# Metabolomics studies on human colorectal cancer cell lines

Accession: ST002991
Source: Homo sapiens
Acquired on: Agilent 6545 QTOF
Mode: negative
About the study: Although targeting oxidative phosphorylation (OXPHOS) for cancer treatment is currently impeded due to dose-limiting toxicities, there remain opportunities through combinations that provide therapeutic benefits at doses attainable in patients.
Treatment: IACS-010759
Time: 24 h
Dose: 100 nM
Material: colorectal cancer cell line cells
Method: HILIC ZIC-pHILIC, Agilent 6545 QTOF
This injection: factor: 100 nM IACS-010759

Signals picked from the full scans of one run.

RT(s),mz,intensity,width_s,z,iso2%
1819,398.065,2.9e3,9,-,-
1819,326.051,2.8e3,80,-,-
1819,648.820,2.8e3,11,-,-
1819,294.134,2.8e3,56,-,-
1819,561.864,2.7e3,18,-,-
1819,327.181,2.7e3,8,-,-
1819,500.864,2.7e3,5,-,-
1819,78.967,2.6e3,11,-,-
1819,329.114,2.6e3,96,-,-
1819,381.065,2.6e3,5,-,-
1819,474.867,2.6e3,3,-,-
1819,234.956,2.5e3,34,-,-
1819,376.031,2.4e3,33,-,-
1819,563.860,2.1e3,9,-,-
1819,669.112,2.0e3,9,-,-
1819,578.817,2.0e3,3,-,-
1820,190.031,7.7e3,130,-,-
1820,292.893,6.2e3,5,-,-
1820,1047.907,6.1e3,29,1,-
1820,297.172,5.9e3,11,-,-
1820,544.846,5.7e3,9,1,41
1820,339.925,5.7e3,65,-,-
1820,146.040,4.8e3,130,-,-
1820,326.031,4.7e3,128,-,-
1820,483.883,4.6e3,14,-,-
1820,484.904,4.6e3,10,-,-
1820,95.992,4.5e3,13,-,-
1820,414.877,4.5e3,5,-,-
1820,342.026,4.4e3,105,-,-
1820,634.076,4.1e3,63,1,-
1820,251.049,3.8e3,11,-,-
1820,198.971,3.7e3,55,-,-
1820,77.970,3.7e3,11,-,-
1820,666.831,3.6e3,14,-,-
1820,411.089,3.3e3,7,-,-
1820,183.012,3.2e3,50,-,-
1820,268.993,3.0e3,122,-,-
1820,343.057,2.9e3,7,-,-
1820,259.920,2.9e3,18,-,-
1820,406.924,2.7e3,11,-,-
1820,606.857,2.6e3,36,-,-
1820,135.985,2.6e3,32,-,-
1820,210.901,2.4e3,3,-,-
1820,499.844,2.2e3,5,-,-
1820,381.069,2.1e3,7,-,-
1820,109.941,2.1e3,7,-,-
1820,484.879,8.0e3,13,1,-
1820,373.083,4.4e3,70,-,-
1820,510.876,3.4e3,31,-,-
1820,617.164,3.0e3,18,-,-
1820,483.907,2.7e3,11,-,-
1820,692.827,2.4e3,20,-,-
1820,136.937,2.4e3,4,-,-
1820,162.956,2.3e3,8,-,-
1820,382.904,2.2e3,7,-,-
1820,707.598,2.2e3,7,-,-
1821,344.041,7.3e3,79,-,-
1821,717.104,5.2e3,12,2,-
1821,257.925,4.0e3,16,-,-
1821,416.111,4.0e3,18,-,-
1821,587.855,2.9e3,32,-,-
1821,608.604,2.6e3,10,-,-
1821,451.102,2.1e3,11,-,-
1822,86.000,9.7e3,89,-,-
1822,166.054,4.6e3,212,-,-
1822,726.107,3.5e3,16,-,-
1822,818.148,3.2e3,60,-,-
1822,599.097,2.5e3,31,-,-
1822,224.020,2.2e3,34,-,-
1822,379.908,4.4e3,14,-,-
1822,268.029,3.0e3,131,-,-
1822,1007.002,2.9e3,89,-,-
1822,419.080,2.7e3,88,-,-
1822,121.043,2.6e3,39,-,-
1822,373.104,2.5e3,24,-,-
1822,257.942,2.3e3,15,-,-
1822,260.919,2.2e3,14,-,-
1823,268.010,6.1e3,126,-,-
1823,708.593,3.0e3,19,-,-
1823,66.010,2.6e3,28,-,-
1823,265.167,2.1e3,6,-,-
1823,708.623,2.0e3,6,-,-
1824,379.931,3.5e3,17,-,-
1824,247.453,5.3e3,14,-,-
1825,284.267,2.4e3,84,-,-
1826,301.932,2.0e3,34,-,-
1828,283.283,5.4e3,95,-,-
1828,644.989,2.1e3,7,-,-
1828,616.090,2.0e3,5,-,-
1830,325.205,5.7e3,32,-,-
1830,594.989,2.6e3,8,-,-
1831,424.912,2.1e3,24,-,-
1833,494.994,3.9e3,3,-,-
1834,981.013,4.3e3,46,-,-
1836,560.901,4.2e3,5,-,-
1836,250.978,3.7e3,14,-,-
1836,141.924,2.3e3,43,-,-
1836,251.051,2.1e3,23,-,-
1837,444.997,3.8e3,9,-,-
1839,469.945,3.6e3,64,-,-
1839,235.007,3.1e3,15,-,-
1840,345.938,2.1e3,32,-,-
1841,163.988,6.2e3,34,-,-
1842,164.003,3.2e3,36,-,-
1842,346.936,2.7e3,37,-,-
1842,644.988,2.3e3,13,-,-
1843,416.112,3.5e3,11,-,-
1845,245.918,2.6e3,78,-,-
1846,165.000,5.8e3,19,-,-
1847,560.901,4.1e3,18,-,-
1847,138.020,2.3e3,29,-,-
1849,844.947,3.1e3,53,-,-
1849,250.978,2.9e3,4,-,-
1850,603.960,5.9e3,99,-,-
1850,938.005,3.4e3,124,-,-
1851,433.068,4.2e3,72,-,-
1851,471.968,4.1e3,3,-,-
1851,599.099,2.3e3,32,-,-
1851,198.971,2.2e3,4,-,-
1852,268.994,2.5e3,6,-,-
1853,224.020,2.3e3,30,-,-
1853,418.100,5.2e3,5,1,-
1853,794.951,4.9e3,83,-,-
1854,250.976,3.0e3,11,-,-
1855,109.934,2.2e3,18,-,-
1855,807.991,3.1e3,122,-,-
1856,247.457,4.2e3,4,-,-
1856,799.135,3.8e3,48,-,-
1856,344.066,2.0e3,9,-,-
1857,235.008,3.2e3,14,-,-
1857,581.959,2.4e3,67,-,-
1857,220.937,2.0e3,24,-,-
1857,86.011,5.7e3,87,-,-
1857,544.994,3.3e3,4,-,-
1858,347.106,3.3e3,12,-,-
1858,508.063,2.6e3,16,-,-
1859,120.053,5.6e3,10,-,-
1859,694.957,4.3e3,133,-,-
1859,800.136,2.6e3,41,-,-
1859,293.197,2.1e3,12,-,-
1859,87.018,2.0e3,20,-,-
1860,616.065,4.2e3,61,-,-
1860,262.989,3.8e3,47,-,-
1860,188.035,2.2e3,18,-,-
1861,281.003,3.7e3,32,-,-
1861,391.097,2.7e3,14,-,-
1866,249.973,3.4e3,7,-,-
1904,249.992,3.4e3,5,-,-
